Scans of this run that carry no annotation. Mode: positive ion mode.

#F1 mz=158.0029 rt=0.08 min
125.0025,100; 106.9919,46; 97.0076,38; 78.9972,9; 55.9349,3; 128.9506,3; 114.9715,2; 158.0029,2

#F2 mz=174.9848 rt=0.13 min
174.9850,100; 125.0025,69; 106.9919,28; 163.9627,22; 158.0029,16; 97.0076,14; 84.9598,11; 172.9680,8; 156.9746,7; 154.9572,5; 87.0441,4; 92.9497,3; 161.9583,3; 78.9970,3; 148.0185,2; 170.9631,2; 102.9704,2; 132.9029,2; 166.0289,2; 151.9376,2; 56.9653,2; 152.0134,1

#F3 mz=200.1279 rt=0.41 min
200.1265,100; 86.0965,95; 128.0706,93; 114.0550,73; 84.0809,38; 98.0964,33; 142.1227,31; 72.0810,30; 129.1022,24; 105.0033,22; 128.1069,21; 70.0654,20; 154.1226,20; 163.0866,18; 82.0652,16; 181.0969,16; 154.0970,16; 172.0810,15; 182.0919,13; 182.1156,12; 86.0601,11; 171.0878,10

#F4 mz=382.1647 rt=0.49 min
202.0385,100; 184.0280,42; 283.0960,40; 220.0493,12; 84.9596,7; 174.0437,4; 203.0419,3; 156.0331,3; 284.1004,2

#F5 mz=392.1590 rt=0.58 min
276.0750,100; 392.1585,34; 258.0644,32; 218.0699,17; 344.1381,14; 355.1863,9; 149.0233,9; 262.0957,8; 228.0543,8; 164.0229,8; 146.0123,7; 307.1644,6; 294.0853,5; 230.1384,5; 200.0588,5; 277.0781,4; 356.1894,4; 191.0589,3; 374.1486,3; 86.0965,3; 128.0016,3; 84.0809,3

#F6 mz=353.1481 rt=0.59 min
219.0539,100; 191.0589,44; 307.1418,15; 237.0643,12; 189.0433,9; 209.0695,8; 133.0171,6; 220.0573,3; 173.0480,3; 56.9651,2; 171.0326,2; 115.0065,2; 112.9908,2

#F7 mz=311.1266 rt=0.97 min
216.0545,100; 198.0435,18; 234.0648,17; 84.9597,15; 188.0592,8; 311.1269,6; 217.0579,3; 86.0965,3; 294.1328,3; 84.0809,3; 110.0712,3; 166.0976,3; 170.0486,3; 102.9700,2; 248.1277,2; 276.1226,2; 194.0925,2; 206.0699,2

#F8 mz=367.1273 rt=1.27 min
321.1218,100; 277.0953,25; 233.0696,21; 207.0540,13; 251.0800,10; 163.0278,7; 189.0435,6; 322.1255,6; 86.0965,4; 144.0809,3; 84.0808,2; 259.0849,2

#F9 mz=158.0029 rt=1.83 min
125.0024,100; 106.9919,41; 97.0076,39; 78.9971,7; 86.0965,6; 142.1226,3

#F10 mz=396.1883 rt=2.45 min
193.0650,100; 149.0388,22; 219.0808,22; 123.0231,20; 121.0075,14; 194.0683,13; 147.0232,13; 307.1323,11; 263.1065,11; 137.0388,9; 205.0909,8; 131.0282,5; 308.1354,4; 220.0840,4; 175.0539,3; 264.1096,3; 167.0492,2

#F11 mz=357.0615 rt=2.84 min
357.0617,100; 339.0512,91; 91.0574,50; 73.0470,41; 343.0096,22; 341.0305,17; 268.9904,14; 344.9888,12; 340.0517,12; 287.0010,10; 326.9781,7; 216.0693,4; 217.1583,3; 346.9682,3; 344.0097,3; 342.0306,2; 324.9984,2; 198.0580,2; 86.0965,2; 84.0810,2

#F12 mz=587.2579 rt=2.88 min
541.2528,100; 233.0695,54; 277.0952,44; 207.0540,31; 251.0799,24; 189.0434,16; 163.0277,16; 321.1216,15; 542.2560,11; 497.2266,10; 303.1105,8; 347.1380,8; 365.1481,6; 259.0848,6; 145.0171,4; 453.1991,4; 409.1751,3; 391.1627,3; 119.0014,3; 89.0597,3; 100.9910,2; 101.0709,2

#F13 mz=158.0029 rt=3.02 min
125.0024,100; 106.9919,44; 97.0076,40; 78.9971,8; 86.0964,3; 57.0339,2

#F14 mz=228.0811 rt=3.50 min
223.0757,100; 205.0650,36; 195.0806,18; 99.0803,12; 177.0700,5; 179.0859,5; 228.0812,4; 69.0701,4; 71.0857,4; 111.0440,4; 224.0791,4; 81.0700,3; 181.1220,3; 86.0965,2; 163.1115,2

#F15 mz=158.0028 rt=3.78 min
125.0024,100; 106.9918,41; 97.0075,38; 78.9971,6; 86.0964,2

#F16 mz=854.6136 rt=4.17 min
430.3317,100; 431.3350,18; 271.2053,13; 253.1949,8; 128.0706,7; 561.2048,5; 445.2256,4; 97.0648,4; 543.1931,4; 89.0597,3; 463.2370,3; 161.1327,3; 175.1481,2; 189.1273,2; 272.2088,2; 147.1170,2; 448.3433,2; 171.1170,2; 432.3382,2

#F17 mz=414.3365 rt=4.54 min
414.3398,100; 112.0757,35; 84.0809,10; 109.1013,9; 81.0700,8; 395.2905,7; 161.1325,7; 95.0855,7; 70.0655,6; 107.0855,6; 86.0965,5; 121.1011,5; 147.1169,5; 93.0699,5; 133.1011,5; 119.0856,5; 89.0596,5; 145.1012,4; 293.2101,4; 159.1169,4; 135.1168,4; 105.0699,4

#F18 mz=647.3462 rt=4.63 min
223.0637,100; 353.2476,93; 335.2365,47; 225.0430,44; 371.2581,35; 271.1689,28; 317.2261,19; 245.1533,16; 389.2687,16; 253.1584,16; 235.1481,15; 227.1429,9; 354.2512,8; 227.0221,8; 209.1326,8; 297.1841,7; 224.0644,7; 225.1636,5; 95.0855,5; 157.1336,5; 145.1012,5; 285.1846,5

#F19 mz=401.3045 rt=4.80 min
95.0855,100; 86.0965,96; 383.2994,89; 98.0964,83; 129.0910,76; 145.1013,70; 107.0855,70; 159.1171,68; 81.0700,66; 121.1012,65; 365.2836,63; 133.1012,60; 109.1010,56; 93.0701,56; 147.1168,55; 119.0854,54; 111.0806,51; 135.1170,49; 105.0699,46; 113.0959,44; 162.1128,43; 84.0808,41

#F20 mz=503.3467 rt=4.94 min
148.0605,100; 130.0499,50; 485.3384,47; 486.3215,46; 467.3269,30; 339.2686,27; 162.1126,21; 84.0446,19; 321.2568,19; 102.0549,19; 86.0964,17; 409.1830,17; 95.0854,17; 89.0598,16; 133.1012,16; 81.0700,15; 201.1640,14; 147.1172,12; 109.1013,12; 135.1168,12; 85.0282,12; 121.1014,12

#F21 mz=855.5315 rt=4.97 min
447.2461,100; 465.2527,67; 355.2635,12; 448.2496,12; 429.2309,8; 466.2556,8; 411.2203,7; 373.2740,3; 119.0857,3; 395.2576,3; 356.2675,3; 483.2616,2; 393.2101,2; 133.0649,2; 855.5250,2

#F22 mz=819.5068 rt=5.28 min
447.2419,100; 465.2526,88; 429.2296,11; 448.2450,11; 466.2561,9; 819.5082,4; 413.2675,2; 89.0598,2; 355.2630,2

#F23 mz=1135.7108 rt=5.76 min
413.2662,100; 414.2694,87; 447.2422,51; 448.2441,47; 415.2724,33; 451.2354,30; 430.2354,26; 429.2323,25; 449.2482,22; 433.2255,11; 431.2369,10; 355.1523,10; 89.0597,7; 450.2453,7; 416.2753,6; 133.0861,3; 742.4116,3; 744.4110,2

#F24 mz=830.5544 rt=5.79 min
299.2574,100; 440.2769,20; 422.2667,19; 62.0604,18; 300.2610,9; 268.2635,5; 379.2249,5; 89.0597,5; 355.2638,4; 95.0855,3; 155.0103,3; 81.0700,3; 441.2836,2; 71.0859,2; 109.1014,2

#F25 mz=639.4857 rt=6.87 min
339.2207,100; 357.2312,64; 321.2096,45; 639.4910,9; 340.2241,7; 358.2346,5; 375.2419,4; 322.2127,3; 95.0854,2; 579.3129,2; 81.0700,2

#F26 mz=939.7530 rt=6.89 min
339.2205,100; 357.2312,83; 321.2094,34; 639.4869,33; 375.2415,7; 340.2234,6; 358.2349,4; 640.4895,3; 89.0598,2

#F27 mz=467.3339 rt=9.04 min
467.3342,100; 262.8651,12; 284.8471,3; 302.8591,3; 353.8348,2; 303.9409,2; 351.3795,2; 89.0594,2; 102.1151,2; 56.0413,2

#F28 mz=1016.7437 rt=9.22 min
227.2006,100; 255.2318,17; 199.1692,16; 89.0597,5; 228.2033,4; 81.0701,2; 95.0854,2; 133.0858,2; 57.0703,2

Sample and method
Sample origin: Homo sapiens
Acquired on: Q Exactive
Study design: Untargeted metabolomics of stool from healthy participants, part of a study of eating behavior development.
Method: C18 RP-UHPLC, Q Exactive, positive mode
Clinical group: healthy
Extract: ethanol-water (9:1)
Material: stool
Project: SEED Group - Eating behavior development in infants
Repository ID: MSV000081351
